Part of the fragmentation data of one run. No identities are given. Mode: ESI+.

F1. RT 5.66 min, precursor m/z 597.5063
1) 122.0649	49
2) 123.0115	27
3) 124.0560	333
4) 125.0631	32
5) 137.0287	36
6) 209.0554	20
7) 211.0746	19
8) 227.0619	23
9) 249.0930	19
10) 253.0858	19
11) 253.1228	28
12) 255.1072	20
13) 295.1378	20
14) 329.1434	24
15) 427.2037	85
16) 595.2892	20
17) 595.3790	55
18) 597.5051	1000

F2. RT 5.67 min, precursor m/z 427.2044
1) 123.0086	33
2) 123.0512	36
3) 142.9110	264
4) 144.9089	25
5) 155.0417	31
6) 193.0630	30
7) 195.0820	26
8) 237.0886	39
9) 277.1286	34
10) 347.2463	49
11) 385.1763	44
12) 427.2045	1000

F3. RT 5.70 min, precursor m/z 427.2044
1) 123.0090	85
2) 142.9097	379
3) 163.0486	59
4) 183.0396	48
5) 197.0564	52
6) 267.1028	66
7) 295.1374	47
8) 347.2426	66
9) 427.2044	1000

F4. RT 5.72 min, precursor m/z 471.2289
1) 123.0116	56
2) 137.0302	36
3) 139.0455	28
4) 142.9109	120
5) 143.9080	27
6) 179.0468	40
7) 179.0794	32
8) 181.0606	31
9) 193.0563	26
10) 221.0952	32
11) 223.0750	30
12) 251.0278	63
13) 307.1022	71
14) 325.2585	37
15) 363.1628	52
16) 391.2681	48
17) 469.2484	43
18) 469.3072	59
19) 471.2299	1000

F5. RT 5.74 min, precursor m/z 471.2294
1) 121.0689	19
2) 123.0083	18
3) 142.9099	219
4) 209.0574	28
5) 249.0918	17
6) 251.0286	39
7) 251.0685	22
8) 307.0964	99
9) 325.1167	28
10) 385.1718	19
11) 391.2728	42
12) 469.3046	18
13) 469.3332	21
14) 469.3820	25
15) 471.2310	1000

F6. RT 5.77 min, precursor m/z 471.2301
1) 123.0474	15
2) 142.9096	129
3) 173.0565	16
4) 237.0945	18
5) 251.0293	29
6) 283.1064	15
7) 307.0946	56
8) 347.2387	20
9) 363.1663	32
10) 391.2803	17
11) 469.3169	22
12) 469.3817	16
13) 471.2314	1000

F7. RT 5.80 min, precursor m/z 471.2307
1) 121.0316	28
2) 142.9099	180
3) 179.0793	28
4) 209.0537	57
5) 210.0629	28
6) 219.1159	29
7) 223.0737	25
8) 251.0300	39
9) 307.0984	75
10) 311.1383	27
11) 363.1599	33
12) 383.1851	25
13) 391.2711	54
14) 469.2984	27
15) 469.3757	25
16) 471.2301	1000

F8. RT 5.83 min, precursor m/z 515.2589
1) 123.0122	57
2) 124.0145	17
3) 137.0287	17
4) 142.9102	138
5) 165.0291	18
6) 173.0518	18
7) 197.0584	26
8) 252.1176	18
9) 267.1057	22
10) 307.0969	21
11) 395.3023	72
12) 435.3022	41
13) 513.4169	26
14) 515.2599	1000

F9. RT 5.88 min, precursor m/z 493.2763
1) 137.0256	53
2) 155.0784	46
3) 191.0481	71
4) 191.0842	44
5) 197.0547	76
6) 251.0308	47
7) 252.0342	51
8) 275.1496	69
9) 307.1026	99
10) 363.1572	57
11) 413.3168	1000
12) 414.3185	245
13) 431.2724	47
14) 491.3317	81

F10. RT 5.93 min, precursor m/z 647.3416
1) 124.9892	20
2) 133.0579	18
3) 295.1352	21
4) 297.1176	32
5) 321.1559	19
6) 349.1458	24
7) 503.2687	18
8) 527.3886	27
9) 535.3304	21
10) 591.3937	36
11) 644.5226	24
12) 644.5765	20
13) 645.3506	29
14) 645.4955	48
15) 647.3412	1000

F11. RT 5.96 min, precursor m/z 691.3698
1) 123.0136	33
2) 164.0541	24
3) 205.0614	26
4) 235.0798	27
5) 251.0731	28
6) 295.1405	32
7) 311.1346	31
8) 325.1523	27
9) 329.1603	24
10) 331.1497	27
11) 519.2584	29
12) 571.4451	27
13) 688.5078	27
14) 688.5952	34
15) 691.3677	1000

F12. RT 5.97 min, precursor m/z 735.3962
1) 123.0987	24
2) 253.0889	23
3) 327.1286	22
4) 472.3556	24
5) 549.4879	49
6) 647.3389	23
7) 735.3973	1000

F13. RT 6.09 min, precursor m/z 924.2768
1) 167.0308	89
2) 223.0438	200
3) 225.0229	68
4) 239.0734	58
5) 284.9946	183
6) 297.0682	80
7) 299.0483	388
8) 300.0500	108
9) 301.0422	60
10) 355.0600	1000
11) 356.0608	369
12) 357.0595	151
13) 359.0199	483
14) 360.0185	164
15) 371.0914	504
16) 372.0924	143
17) 373.0819	65
18) 429.0839	353
19) 430.0826	164
20) 431.0782	58
21) 445.1115	114
22) 446.1148	75

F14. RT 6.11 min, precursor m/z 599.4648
1) 122.0652	11
2) 124.0557	19
3) 181.0554	11
4) 237.0922	12
5) 251.1080	9
6) 295.1500	10
7) 297.1172	14
8) 309.1527	10
9) 487.3502	14
10) 596.5121	12
11) 597.5162	14
12) 599.4640	1000

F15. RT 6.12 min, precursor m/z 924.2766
1) 167.0303	96
2) 223.0441	176
3) 225.0220	65
4) 239.0780	53
5) 284.9951	104
6) 285.9954	63
7) 297.0707	90
8) 299.0481	378
9) 300.0505	91
10) 355.0605	1000
11) 356.0576	245
12) 357.0570	158
13) 359.0172	397
14) 360.0170	90
15) 371.0906	417
16) 372.0912	70
17) 373.0690	94
18) 429.0841	181
19) 430.0822	83
20) 431.0842	141
21) 445.1165	70
22) 503.1111	57

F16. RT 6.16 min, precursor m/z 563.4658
1) 153.0266	176
2) 181.0254	105
3) 209.0955	1000
4) 210.1006	83
5) 219.0813	49
6) 237.0944	641
7) 238.0972	107
8) 239.0979	54
9) 293.1633	43

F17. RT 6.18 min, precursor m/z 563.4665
1) 95.0508	48
2) 111.0101	53
3) 149.0695	42
4) 153.0283	141
5) 181.0271	69
6) 191.0820	97
7) 209.0949	1000
8) 210.0624	70
9) 210.1006	147
10) 219.0820	93
11) 223.0758	42
12) 237.0937	838
13) 238.0945	41
14) 265.1664	40
15) 282.2639	59
16) 293.1591	112
17) 371.1569	44
18) 561.3311	44
19) 561.3920	58
20) 563.4584	47

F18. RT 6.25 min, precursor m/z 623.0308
1) 123.0131	89
2) 137.0285	92
3) 211.0770	81
4) 269.9201	114
5) 287.9355	114
6) 289.9320	73
7) 291.9272	105
8) 323.1296	75
9) 331.9446	216
10) 333.9410	108
11) 354.9491	77
12) 363.2031	85
13) 393.9584	195
14) 413.9732	155
15) 455.9803	142
16) 457.9710	81
17) 475.9879	188
18) 477.9813	421
19) 540.0036	937
20) 558.0133	204
21) 621.4271	126
22) 623.0336	1000

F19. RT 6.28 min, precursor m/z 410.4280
1) 200.2142	62
2) 223.0750	41
3) 242.2302	230
4) 256.2462	33
5) 307.1299	27
6) 371.1575	59
7) 410.4273	1000

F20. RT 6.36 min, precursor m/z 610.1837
1) 73.0062	112
2) 91.0210	141
3) 149.0165	132
4) 167.0298	292
5) 221.0620	120
6) 239.0769	512
7) 240.0769	125
8) 266.9803	103
9) 284.9958	589
10) 285.9996	161
11) 299.0480	628
12) 300.0481	160
13) 303.0071	227
14) 344.9659	119
15) 355.0591	1000
16) 356.0613	308
17) 357.0612	216
18) 373.0684	107
19) 400.9761	106
20) 415.0344	127
21) 418.9897	244
22) 419.9866	129

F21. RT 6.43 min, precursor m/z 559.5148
1) 122.0650	30
2) 123.0110	53
3) 197.0556	36
4) 251.0727	25
5) 255.1053	26
6) 277.1518	27
7) 295.0984	26
8) 557.2852	31
9) 557.4295	28
10) 557.4938	39
11) 559.5154	1000

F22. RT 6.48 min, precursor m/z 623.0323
1) 137.0285	133
2) 222.0999	69
3) 269.9190	51
4) 277.1221	62
5) 283.1044	80
6) 287.9298	89
7) 331.9413	70
8) 351.9469	87
9) 352.9329	58
10) 393.9619	105
11) 411.9742	55
12) 413.9675	99
13) 455.9823	127
14) 457.9832	55
15) 475.9897	147
16) 477.9857	261
17) 540.0023	716
18) 541.0036	116
19) 558.0214	304
20) 621.4180	120
21) 621.5045	90
22) 623.0322	1000

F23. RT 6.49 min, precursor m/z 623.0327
1) 123.0107	112
2) 232.9666	52
3) 245.9235	71
4) 269.9163	73
5) 289.9308	86
6) 291.9265	55
7) 311.9355	67
8) 331.9413	161
9) 351.9484	73
10) 354.9308	73
11) 369.1800	67
12) 393.9612	176
13) 413.9696	122
14) 415.9644	139
15) 475.9872	134
16) 477.9855	328
17) 540.0024	884
18) 541.0001	125
19) 558.0095	179
20) 621.3820	68
21) 621.5016	125
22) 623.0305	1000

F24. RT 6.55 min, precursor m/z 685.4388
1) 223.0762	6
2) 685.4376	1000

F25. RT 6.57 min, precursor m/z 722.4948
1) 439.1957	91
2) 495.2622	411
3) 496.2648	118
4) 551.3268	470
5) 552.3306	167
6) 553.3369	42
7) 607.3916	322
8) 608.3942	168
9) 663.4578	212
10) 664.4603	111
11) 685.4380	1000
12) 686.4412	230

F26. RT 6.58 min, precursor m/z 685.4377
1) 685.4377	1000

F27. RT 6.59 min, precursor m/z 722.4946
1) 439.1977	112
2) 495.2612	497
3) 496.2648	161
4) 551.3260	533
5) 552.3289	201
6) 607.3909	443
7) 608.3947	183
8) 609.3983	42
9) 663.4534	217
10) 664.4575	104
11) 685.4368	1000
12) 686.4404	215

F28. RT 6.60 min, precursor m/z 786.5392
1) 122.0652	1000
2) 123.0666	88
3) 124.0557	683
4) 125.0590	64
5) 439.1960	99
6) 495.2627	337
7) 496.2647	143
8) 551.3259	443
9) 552.3336	160
10) 553.3340	43
11) 607.3909	449
12) 608.3949	159
13) 663.4543	206
14) 664.4575	106

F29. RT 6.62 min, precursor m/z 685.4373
1) 685.4365	1000

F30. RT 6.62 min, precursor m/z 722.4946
1) 439.1967	74
2) 495.2612	414
3) 496.2644	135
4) 551.3259	436
5) 552.3287	159
6) 607.3903	393
7) 608.3947	163
8) 663.4557	184
9) 664.4579	91
10) 685.4375	1000
11) 686.4391	193

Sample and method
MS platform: impact HD
Sample: extract: methanol; C18 solid phase extraction; run type: medium control; material: culture supernatant (exometabolome)
Study: Pseudo-nitzschia multistriata
